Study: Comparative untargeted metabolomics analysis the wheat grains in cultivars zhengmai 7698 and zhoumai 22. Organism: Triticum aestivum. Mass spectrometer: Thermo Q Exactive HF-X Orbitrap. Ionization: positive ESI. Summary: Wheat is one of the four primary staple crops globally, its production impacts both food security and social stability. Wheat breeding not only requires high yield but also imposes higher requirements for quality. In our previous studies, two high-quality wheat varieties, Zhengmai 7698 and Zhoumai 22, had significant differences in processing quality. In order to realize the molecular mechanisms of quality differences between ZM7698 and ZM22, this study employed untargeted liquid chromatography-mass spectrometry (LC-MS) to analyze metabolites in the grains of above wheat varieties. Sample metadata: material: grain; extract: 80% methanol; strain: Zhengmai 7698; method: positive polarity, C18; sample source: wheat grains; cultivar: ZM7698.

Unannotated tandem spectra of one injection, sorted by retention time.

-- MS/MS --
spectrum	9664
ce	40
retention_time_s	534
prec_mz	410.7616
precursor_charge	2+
67.0549; 5.7
71.0736; 8.0
81.0705; 5.0
86.0970; 42.1
95.0860; 5.3
125.0000; 15.0
163.0156; 15.4
180.9575; 5.5
184.0735; 6.0
213.5317; 4.7
270.6417; 4.9
319.1944; 100.0
320.1978; 13.2
321.2105; 11.5
337.2049; 64.8
338.2086; 8.7
339.2205; 17.8
351.2211; 6.9
502.3289; 64.5
503.3324; 14.3
504.3438; 17.6

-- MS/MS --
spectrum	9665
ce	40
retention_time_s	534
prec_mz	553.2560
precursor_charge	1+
213.7983; 23.0
213.8242; 100.0
285.1085; 9.0
300.2311; 8.6
300.9505; 25.1
377.2661; 13.8
419.1835; 61.4

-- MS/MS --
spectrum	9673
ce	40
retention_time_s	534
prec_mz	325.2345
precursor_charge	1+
300.9784; 1.7
325.2350; 100.0

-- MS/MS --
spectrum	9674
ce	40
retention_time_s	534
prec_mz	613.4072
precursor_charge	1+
203.0540; 0.8
300.9809; 0.8
377.2965; 0.5
512.3975; 0.5
613.4078; 100.0

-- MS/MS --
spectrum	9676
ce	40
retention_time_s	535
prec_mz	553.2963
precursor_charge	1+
300.2295; 34.0
300.9652; 21.1
377.2652; 17.9
419.1831; 100.0
502.3305; 14.8

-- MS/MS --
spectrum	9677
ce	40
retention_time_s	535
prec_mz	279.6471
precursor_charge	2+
56.9656; 10.2
67.0549; 24.8
68.0583; 8.2
69.0705; 8.5
81.0705; 32.5
82.0738; 15.7
86.0970; 25.6
93.0704; 10.0
95.0860; 32.1
96.0894; 18.2
104.1074; 18.2
107.0859; 8.8
109.1016; 17.5
110.1049; 13.0
112.9913; 11.5
122.1049; 8.1
123.1172; 8.7
124.1204; 8.0
125.0000; 23.0
129.5244; 31.6
138.5297; 18.5
148.5322; 17.6
149.0232; 10.7
157.5375; 26.7
181.0261; 8.4
184.0735; 35.4
201.0465; 11.9
214.7538; 11.1
219.0574; 8.9
240.0997; 48.7
244.2142; 22.0
262.2249; 48.7
270.6418; 11.6
279.6471; 100.0
319.1945; 43.4
337.2053; 30.1

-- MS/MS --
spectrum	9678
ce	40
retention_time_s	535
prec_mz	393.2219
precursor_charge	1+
64.9780; 4.2
81.0704; 4.1
90.9772; 61.0
97.0262; 4.1
109.1014; 4.2
277.1974; 6.1
300.9453; 5.5
325.2355; 100.0
326.2384; 5.8

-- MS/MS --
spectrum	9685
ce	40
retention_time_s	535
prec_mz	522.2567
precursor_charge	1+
62.9825; 7.7
86.0970; 10.8
124.9377; 34.8
125.0000; 9.2
142.9482; 4.3
167.9798; 39.7
184.0735; 46.1
185.0770; 18.4
185.9906; 5.5
186.0780; 12.6
461.2038; 100.0
522.2572; 93.3

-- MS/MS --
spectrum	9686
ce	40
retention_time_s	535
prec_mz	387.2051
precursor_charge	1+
56.9655; 20.4
112.9913; 6.1
131.0018; 5.2
267.1633; 15.7
285.1736; 100.0
286.1766; 6.2
299.1891; 4.9
303.1844; 50.9
341.1998; 21.8
359.2106; 4.3
387.2051; 31.6

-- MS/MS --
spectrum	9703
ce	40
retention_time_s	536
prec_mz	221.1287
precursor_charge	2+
58.0659; 22.1
90.9771; 24.6
96.0814; 1.5
138.0912; 2.0
148.0754; 1.2
160.0756; 1.2
213.3858; 3.2
213.4116; 2.9
221.1285; 100.0
300.9688; 1.6

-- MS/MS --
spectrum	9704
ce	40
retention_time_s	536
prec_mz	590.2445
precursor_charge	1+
62.9825; 5.7
124.9377; 25.0
167.9798; 35.3
185.9909; 4.6
461.2040; 91.1
522.2569; 100.0
523.2565; 5.5

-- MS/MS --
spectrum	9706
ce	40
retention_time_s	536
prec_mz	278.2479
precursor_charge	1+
55.0550; 12.5
67.0549; 70.0
69.0704; 17.9
79.0550; 18.9
81.0705; 98.8
83.0860; 13.5
91.0548; 9.7
93.0704; 30.2
95.0860; 98.4
97.1016; 9.9
100.0760; 6.7
105.0701; 10.2
107.0859; 28.4
109.1015; 51.0
114.0917; 7.0
119.0860; 10.9
121.1014; 24.2
123.1169; 30.0
131.0856; 10.6
133.1013; 9.5
135.1168; 22.0
137.1322; 13.6
145.1010; 12.2
147.1168; 14.7
149.1323; 17.3
151.1489; 7.5
159.1172; 10.4
161.1325; 10.5
163.1480; 21.1
173.1326; 13.7
177.1637; 12.9
187.1486; 14.4
214.1283; 25.6
214.1544; 9.0
243.2108; 43.8
261.2213; 100.0

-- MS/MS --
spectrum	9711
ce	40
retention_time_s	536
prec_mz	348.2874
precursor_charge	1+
56.9654; 0.7
95.0857; 0.6
131.0022; 0.5
136.0613; 0.6
137.0184; 0.6
217.0206; 1.6
217.0473; 2.0
274.1849; 0.8
300.9471; 0.5
300.9809; 0.7
316.1954; 2.3
317.1782; 5.7
320.2285; 1.0
332.1886; 0.6
334.2061; 5.0
335.1913; 1.8
348.2878; 100.0

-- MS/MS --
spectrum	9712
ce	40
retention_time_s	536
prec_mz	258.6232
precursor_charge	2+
59.0319; 23.2
61.0112; 7.2
62.0607; 9.6
73.0474; 18.5
75.0268; 19.4
77.0423; 13.9
91.0579; 21.0
93.0371; 14.6
97.1014; 4.2
104.1074; 12.4
105.0734; 9.5
118.9202; 4.3
119.0884; 5.4
133.1038; 4.7
136.9312; 55.4
154.9417; 50.8
172.9525; 29.9
192.9578; 10.6
210.9682; 29.3
213.7340; 24.7
227.0528; 11.7
227.1151; 6.0
227.2195; 4.3
228.9787; 20.6
244.1141; 8.4
245.2298; 44.2
300.9746; 5.8
319.1945; 33.8
320.1980; 5.7
337.2045; 19.9
399.1602; 6.1
455.1872; 49.7
456.1896; 8.9
473.1979; 100.0
474.2008; 17.2
487.2115; 5.6

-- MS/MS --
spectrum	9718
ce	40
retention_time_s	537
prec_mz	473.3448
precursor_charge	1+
56.9655; 3.4
64.9780; 2.0
90.9771; 2.4
102.9260; 1.8
118.9209; 4.8
136.9312; 43.2
154.9418; 43.8
168.9570; 3.0
172.9525; 25.6
186.9688; 1.9
190.9626; 3.4
192.9578; 5.3
200.9523; 2.4
210.9682; 20.3
220.9339; 2.2
228.9788; 14.0
300.9576; 2.5
319.1946; 22.1
320.1986; 1.9
337.2050; 14.3
399.1610; 3.6
455.1872; 30.5
456.1903; 3.8
473.3450; 100.0

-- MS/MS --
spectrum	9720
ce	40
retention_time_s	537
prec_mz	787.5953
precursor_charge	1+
86.0969; 23.8
87.1001; 7.0
124.9999; 18.1
184.0732; 100.0
185.0768; 32.7
186.0779; 26.7
300.9609; 5.5
787.5906; 4.8

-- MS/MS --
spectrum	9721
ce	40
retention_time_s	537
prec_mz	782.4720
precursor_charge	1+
60.0815; 4.1
86.0969; 23.8
124.9999; 19.7
184.0732; 100.0

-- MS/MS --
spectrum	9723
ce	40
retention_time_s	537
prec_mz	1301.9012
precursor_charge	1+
98.9846; 4.2
125.0001; 19.8
184.0735; 100.0
520.3406; 12.8
782.5699; 20.0
1301.9008; 7.9

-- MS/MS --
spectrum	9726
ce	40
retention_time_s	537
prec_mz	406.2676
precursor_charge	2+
56.9656; 6.5
86.0970; 12.2
104.1075; 7.5
124.9999; 10.4
129.5244; 13.4
138.5299; 5.3
148.5323; 9.5
157.5375; 15.2
181.0260; 5.2
184.0736; 14.9
214.5834; 4.1
240.0996; 27.9
276.2299; 51.2
277.2334; 5.3
279.6471; 100.0
280.1489; 21.9
319.1945; 26.4
337.2050; 18.9

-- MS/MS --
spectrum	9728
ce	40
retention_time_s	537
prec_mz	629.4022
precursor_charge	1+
69.9303; 2.7
417.2242; 6.3
499.3013; 2.9
569.3435; 56.1
570.3428; 2.9
629.3995; 100.0

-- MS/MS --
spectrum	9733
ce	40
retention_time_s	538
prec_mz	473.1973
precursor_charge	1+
56.9656; 4.9
64.9783; 2.6
118.9209; 5.9
136.9312; 53.3
154.9418; 58.5
168.9574; 2.5
172.9525; 31.7
186.9682; 2.5
190.9628; 4.6
192.9577; 8.1
200.9527; 2.8
210.9682; 26.1
228.9788; 20.8
300.9594; 3.1
319.1945; 28.8
337.2054; 19.9
399.1615; 5.7
455.1872; 41.8
456.1903; 3.0
473.1981; 100.0

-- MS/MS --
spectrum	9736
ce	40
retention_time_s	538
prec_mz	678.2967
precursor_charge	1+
55.0547; 4.2
81.0702; 4.6
83.0859; 4.1
86.0969; 17.8
95.0855; 4.6
146.9817; 23.6
184.0734; 4.5
203.0105; 4.2
300.9548; 17.6
347.0974; 4.3
405.8176; 4.3
483.2488; 13.0
515.3194; 22.9
516.3220; 100.0
542.3226; 36.7

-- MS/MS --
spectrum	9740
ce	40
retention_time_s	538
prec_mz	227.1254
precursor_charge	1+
90.9770; 100.0
158.9641; 17.5

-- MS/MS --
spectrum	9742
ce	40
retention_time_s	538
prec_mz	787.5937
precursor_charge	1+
60.0816; 4.7
86.0970; 25.3
87.1002; 7.3
125.0000; 20.0
127.0043; 4.2
184.0736; 100.0
185.0771; 35.1
186.0780; 25.8
787.5940; 6.2

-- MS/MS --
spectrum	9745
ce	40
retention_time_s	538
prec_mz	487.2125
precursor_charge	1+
118.9206; 5.6
136.9312; 52.7
154.9418; 51.9
172.9524; 24.7
192.9575; 11.0
210.9682; 34.6
228.9788; 22.4
319.1944; 19.8
337.2044; 15.9
455.1871; 48.7
473.1977; 100.0

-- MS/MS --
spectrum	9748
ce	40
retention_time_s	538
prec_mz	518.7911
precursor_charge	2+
86.0970; 26.5
104.1074; 55.8
105.1107; 4.3
125.0001; 15.7
136.9311; 12.2
154.9417; 11.1
172.9521; 4.4
184.0735; 100.0
210.9682; 9.2
213.7106; 6.6
228.9778; 4.5
240.0996; 4.8
319.1944; 10.0
337.2067; 6.6
455.1865; 13.2
459.2419; 9.7
473.1978; 38.0
474.2016; 10.9
475.2029; 7.8
487.7633; 11.4
488.2674; 8.7
520.3401; 15.6
521.3404; 4.5

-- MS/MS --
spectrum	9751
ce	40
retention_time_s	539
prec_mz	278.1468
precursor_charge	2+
55.0550; 9.9
67.0549; 63.3
69.0706; 19.0
79.0548; 14.1
81.0705; 88.5
83.0861; 12.4
93.0704; 27.0
95.0860; 76.1
97.1015; 8.8
105.0702; 7.4
107.0859; 24.3
109.1015; 55.6
114.0915; 6.5
119.0856; 9.9
121.1014; 27.0
123.1170; 29.7
131.0017; 31.5
131.0857; 11.2
133.1013; 10.0
135.1168; 21.8
137.1326; 12.4
145.1009; 9.3
147.0309; 18.1
147.1170; 11.7
149.0122; 18.3
149.1327; 21.9
156.0360; 9.1
159.1170; 11.8
161.1325; 10.7
163.1483; 18.5
173.1324; 12.5
177.1638; 11.7
187.1479; 9.1
243.2109; 45.1
261.2214; 88.0
278.1460; 100.0

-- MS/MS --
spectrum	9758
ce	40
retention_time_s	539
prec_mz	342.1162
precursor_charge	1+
60.9582; 0.6
76.0214; 0.7
88.9532; 5.3
90.9771; 0.9
172.9986; 0.5
178.0632; 0.6
181.0504; 1.0
294.1740; 0.9
296.1884; 1.4
300.9723; 4.0
310.2059; 0.9
311.0728; 0.7
312.1825; 1.8
314.1985; 9.9
314.2373; 1.0
342.1163; 100.0

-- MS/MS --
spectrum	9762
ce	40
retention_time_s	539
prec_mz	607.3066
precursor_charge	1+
59.9222; 4.3
86.0969; 4.7
104.1070; 4.6
176.9236; 5.6
184.0733; 22.1
216.9229; 22.9
226.9006; 4.2
282.9274; 4.7
300.9421; 8.0
539.3188; 100.0
539.4139; 4.0

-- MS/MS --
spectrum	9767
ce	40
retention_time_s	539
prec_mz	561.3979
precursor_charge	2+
90.9771; 3.0
104.9927; 5.9
116.9923; 2.2
119.0080; 1.5
137.0186; 3.9
147.0027; 1.4
213.4904; 3.2
220.9352; 2.3
259.0789; 30.8
281.0608; 8.1
288.9219; 4.4
299.0713; 27.0
300.9804; 1.3
319.1953; 1.5
325.2113; 9.5
385.2192; 1.3
473.1980; 1.4
474.2021; 3.1
502.3286; 1.4
561.3969; 100.0

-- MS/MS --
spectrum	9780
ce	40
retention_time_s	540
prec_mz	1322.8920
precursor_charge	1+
91.9798; 8.5
109.1019; 11.1
146.9812; 38.9
300.9637; 100.0
542.3236; 19.4
714.4750; 32.2
745.4771; 11.5
747.4954; 8.6
804.5518; 27.5
805.5520; 17.8
806.5642; 73.4

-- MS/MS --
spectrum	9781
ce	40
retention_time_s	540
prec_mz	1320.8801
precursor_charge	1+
95.0855; 7.3
146.9819; 28.0
212.0804; 5.0
218.7855; 6.1
300.9518; 33.2
301.0090; 9.4
362.3595; 5.6
413.6640; 6.0
462.2082; 6.5
516.8705; 6.1
621.4869; 10.4
714.4030; 8.6
745.4780; 24.1
804.5514; 100.0
805.5542; 8.6
806.5815; 6.0

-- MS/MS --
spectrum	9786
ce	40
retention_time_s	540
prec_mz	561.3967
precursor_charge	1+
62.9825; 2.7
88.9978; 2.2
90.9770; 4.5
104.9927; 11.8
116.9925; 3.9
119.0081; 1.9
137.0186; 5.7
147.0031; 2.3
217.0291; 3.2
220.9341; 2.1
259.0788; 43.9
281.0608; 12.4
288.9217; 6.6
299.0714; 42.1
325.2112; 12.6
385.2194; 1.9
474.2028; 3.1
561.3965; 100.0

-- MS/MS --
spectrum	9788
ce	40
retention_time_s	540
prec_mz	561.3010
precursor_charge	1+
62.9825; 7.5
88.9977; 3.9
90.9772; 11.9
104.9928; 23.8
116.9925; 8.5
119.0081; 5.3
137.0188; 11.8
147.0029; 5.7
214.2613; 14.9
220.9352; 6.3
259.0790; 97.7
281.0609; 29.8
288.9222; 16.5
299.0714; 98.4
325.2117; 26.8
385.2192; 4.2
474.2021; 6.8
561.2996; 100.0

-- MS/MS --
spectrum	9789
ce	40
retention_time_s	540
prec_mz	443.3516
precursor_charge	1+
55.0550; 3.3
67.0549; 3.7
69.0705; 4.3
71.0864; 2.0
79.0548; 3.6
81.0705; 11.6
83.0859; 4.5
93.0705; 5.3
95.0860; 8.7
97.0651; 2.4
105.0702; 4.3
107.0860; 7.1
109.0651; 2.0
109.1015; 6.2
119.0857; 4.7
121.1013; 3.7
125.0004; 2.6
127.1116; 2.1
133.1011; 6.0
135.1170; 4.1
137.1324; 2.6
142.9384; 2.9
145.1016; 3.8
147.1174; 4.5
149.1331; 2.8
157.1013; 4.1
159.1174; 3.3
161.1332; 2.6
173.1335; 2.8
175.1130; 3.9
285.1870; 2.8
300.9785; 3.5
375.2508; 1.9
407.3324; 2.8
425.3415; 6.7
443.3464; 100.0

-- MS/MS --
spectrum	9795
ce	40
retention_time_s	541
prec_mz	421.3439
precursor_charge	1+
67.0551; 0.5
69.0705; 0.8
80.9483; 1.8
81.0705; 1.1
86.0965; 0.6
90.9770; 1.9
93.0707; 0.5
95.0860; 1.1
105.0692; 0.5
109.1011; 0.9
133.1005; 0.6
145.1010; 0.6
158.9646; 0.7
161.0302; 0.7
184.0738; 0.6
201.1651; 0.6
216.9239; 1.8
226.9524; 0.9
300.9433; 1.7
301.1997; 0.8
341.2675; 0.8
389.2638; 0.5
405.7935; 1.2
406.2925; 0.6
421.3442; 100.0

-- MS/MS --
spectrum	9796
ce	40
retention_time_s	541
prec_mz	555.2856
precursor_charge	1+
56.9656; 10.8
84.9600; 2.4
90.9770; 3.8
98.9758; 43.6
110.9756; 4.7
112.9912; 32.7
116.9861; 9.0
124.9913; 4.9
128.9862; 2.5
131.0016; 21.7
140.9861; 3.5
143.0016; 6.6
149.0122; 6.5
158.9966; 30.3
161.0124; 2.5
170.9966; 3.0
173.0124; 6.9
177.0072; 11.1
185.0121; 4.2
191.0224; 4.4
199.0277; 9.2
203.0227; 3.1
215.0231; 2.6
219.0175; 7.0
237.0285; 3.2
275.0437; 20.5
293.0544; 32.8
300.9803; 4.8
311.0654; 3.3
319.1943; 44.3
337.2048; 29.2
351.2201; 2.4
379.2152; 12.1
393.2302; 2.4
499.2578; 3.2
555.2904; 100.0

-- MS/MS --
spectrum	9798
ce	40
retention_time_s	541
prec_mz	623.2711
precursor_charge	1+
120.9577; 6.2
138.9680; 24.5
170.9951; 11.0
180.9786; 21.4
192.9793; 9.9
194.9950; 6.3
206.9945; 25.2
213.0051; 6.3
225.0050; 5.9
300.9556; 19.9
315.0362; 77.1
333.0483; 9.5
359.1864; 5.2
361.0414; 4.3
401.1973; 100.0
413.1989; 14.2
577.2655; 95.1
577.3665; 5.6
578.2683; 10.6
623.2696; 14.8

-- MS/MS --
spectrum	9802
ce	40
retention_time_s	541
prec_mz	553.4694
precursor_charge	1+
79.9095; 4.1
90.9767; 4.4
124.9371; 13.7
198.9746; 100.0
216.9837; 6.1
276.2299; 36.1
287.8806; 5.0
300.2299; 79.1
300.9534; 14.5
419.1802; 4.7
461.2013; 5.0
461.3355; 5.4
521.3605; 6.2

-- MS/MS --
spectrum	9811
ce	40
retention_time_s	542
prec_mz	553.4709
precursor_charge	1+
124.9376; 11.7
198.9744; 100.0
214.8447; 29.6
216.9839; 6.6
276.2304; 16.7
300.2297; 42.2
300.9599; 8.7
301.0737; 4.5
461.2011; 10.9
